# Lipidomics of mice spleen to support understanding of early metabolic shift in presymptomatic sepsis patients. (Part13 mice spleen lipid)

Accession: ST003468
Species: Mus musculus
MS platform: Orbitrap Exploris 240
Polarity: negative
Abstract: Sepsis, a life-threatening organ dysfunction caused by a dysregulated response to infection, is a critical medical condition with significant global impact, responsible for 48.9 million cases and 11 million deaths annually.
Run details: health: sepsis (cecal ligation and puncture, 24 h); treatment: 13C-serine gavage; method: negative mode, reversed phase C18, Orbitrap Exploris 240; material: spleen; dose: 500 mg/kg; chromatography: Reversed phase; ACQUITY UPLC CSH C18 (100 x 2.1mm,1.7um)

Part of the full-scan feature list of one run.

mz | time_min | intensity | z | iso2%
313.968 | 7.71 | 1.4e5 | - | -
915.089 | 7.71 | 1.1e5 | - | -
204.974 | 7.73 | 1.7e5 | - | -
223.839 | 7.74 | 1.1e5 | - | -
209.834 | 7.75 | 1.4e5 | - | -
257.819 | 7.76 | 2.0e5 | - | -
303.939 | 7.76 | 1.0e5 | - | -
219.892 | 7.77 | 1.1e5 | - | -
219.845 | 7.78 | 8.0e5 | - | -
207.837 | 7.78 | 4.5e5 | - | -
205.840 | 7.78 | 4.3e5 | - | -
261.892 | 7.78 | 2.5e5 | - | -
308.908 | 7.78 | 1.3e5 | - | -
616.224 | 7.78 | 1.1e5 | - | -
854.060 | 7.79 | 6.0e5 | 1 | -
221.842 | 7.79 | 5.0e5 | - | -
844.032 | 7.79 | 1.0e5 | 1 | 65
722.512 | 7.79 | 1.0e5 | - | -
852.063 | 7.82 | 5.2e5 | 1 | -
872.119 | 7.83 | 4.1e5 | 1 | 59
932.101 | 7.83 | 2.8e5 | 1 | 70
856.059 | 7.83 | 2.7e5 | 1 | 27
352.853 | 7.83 | 1.5e5 | - | -
1039.078 | 7.83 | 1.4e5 | 1 | -
922.075 | 7.83 | 1.3e5 | - | -
923.077 | 7.83 | 1.3e5 | 1 | 56
815.174 | 7.83 | 1.1e5 | - | -
626.253 | 7.83 | 1.1e5 | 1 | 36
871.163 | 7.84 | 5.4e5 | - | -
947.181 | 7.84 | 4.7e5 | - | -
1007.148 | 7.84 | 1.8e5 | - | -
931.134 | 7.84 | 1.3e5 | - | -
898.187 | 7.84 | 1.1e5 | 1 | -
836.474 | 7.85 | 1.4e5 | 1 | -
817.159 | 7.86 | 1.5e5 | 1 | 57
1004.439 | 7.86 | 1.1e5 | 1 | -
929.132 | 7.86 | 1.0e5 | 1 | -
878.591 | 7.87 | 7.9e5 | 1 | 19
806.495 | 7.87 | 7.6e5 | 1 | 28
893.155 | 7.87 | 7.3e5 | 1 | 72
833.189 | 7.87 | 6.3e5 | 1 | 73
869.165 | 7.87 | 5.5e5 | 1 | -
879.193 | 7.87 | 5.4e5 | 1 | 73
868.465 | 7.87 | 4.9e5 | 1 | -
896.562 | 7.87 | 4.8e5 | 1 | 16
567.088 | 7.87 | 3.8e5 | 1 | 37
521.083 | 7.87 | 3.3e5 | 1 | 30
803.105 | 7.87 | 3.2e5 | - | -
502.137 | 7.87 | 3.0e5 | 1 | 68
804.106 | 7.87 | 2.8e5 | 1 | 41
814.539 | 7.87 | 2.8e5 | 1 | -
492.109 | 7.87 | 2.5e5 | 1 | 92
874.482 | 7.87 | 2.2e5 | 1 | -
1008.149 | 7.87 | 1.8e5 | 1 | -
818.546 | 7.87 | 1.7e5 | - | -
863.162 | 7.87 | 1.7e5 | 1 | 61
796.466 | 7.87 | 1.6e5 | 1 | 43
1026.520 | 7.87 | 1.5e5 | 1 | -
964.549 | 7.87 | 1.3e5 | - | -
880.537 | 7.87 | 1.1e5 | 1 | -
896.189 | 7.87 | 1.1e5 | - | -
951.176 | 7.87 | 1.0e5 | 1 | -
936.452 | 7.88 | 2.9e5 | 1 | -
773.533 | 7.88 | 2.6e5 | 1 | 18
998.423 | 7.88 | 1.4e5 | - | -
897.189 | 7.88 | 1.2e5 | - | -
271.007 | 7.88 | 1.0e5 | - | -
215.868 | 7.89 | 3.9e5 | - | -
958.533 | 7.89 | 2.3e5 | 1 | -
255.822 | 7.89 | 2.0e5 | - | -
231.918 | 7.89 | 1.5e5 | - | -
221.889 | 7.89 | 1.3e5 | - | -
263.889 | 7.91 | 1.5e5 | - | -
228.960 | 7.91 | 1.1e5 | - | -
1132.152 | 7.96 | 1.0e5 | - | -
1038.078 | 7.97 | 1.4e5 | - | -
1078.108 | 7.97 | 1.3e5 | - | -
1066.067 | 7.98 | 3.0e5 | - | -
440.889 | 7.99 | 2.4e5 | - | -
994.201 | 7.99 | 1.6e5 | - | -
746.512 | 7.99 | 1.3e5 | 1 | -
1086.128 | 7.99 | 1.2e5 | - | -
1077.107 | 8.00 | 1.7e5 | - | -
998.122 | 8.00 | 1.6e5 | - | -
576.863 | 8.00 | 1.2e5 | - | -
1044.188 | 8.00 | 1.0e5 | - | -
790.538 | 8.01 | 7.3e5 | - | -
836.581 | 8.01 | 5.2e5 | 1 | 23
1091.105 | 8.01 | 4.8e5 | - | -
242.943 | 8.01 | 3.4e5 | - | -
1005.151 | 8.01 | 2.1e5 | 1 | -
955.124 | 8.01 | 1.8e5 | - | -
508.876 | 8.01 | 1.6e5 | - | -
1091.180 | 8.01 | 1.5e5 | 1 | -
1109.110 | 8.01 | 1.4e5 | - | -
979.229 | 8.02 | 7.9e5 | 1 | 39
1068.065 | 8.02 | 5.6e5 | 1 | 74
1055.092 | 8.02 | 3.6e5 | 1 | 65
1038.130 | 8.02 | 3.1e5 | - | -
1028.096 | 8.02 | 2.9e5 | - | -
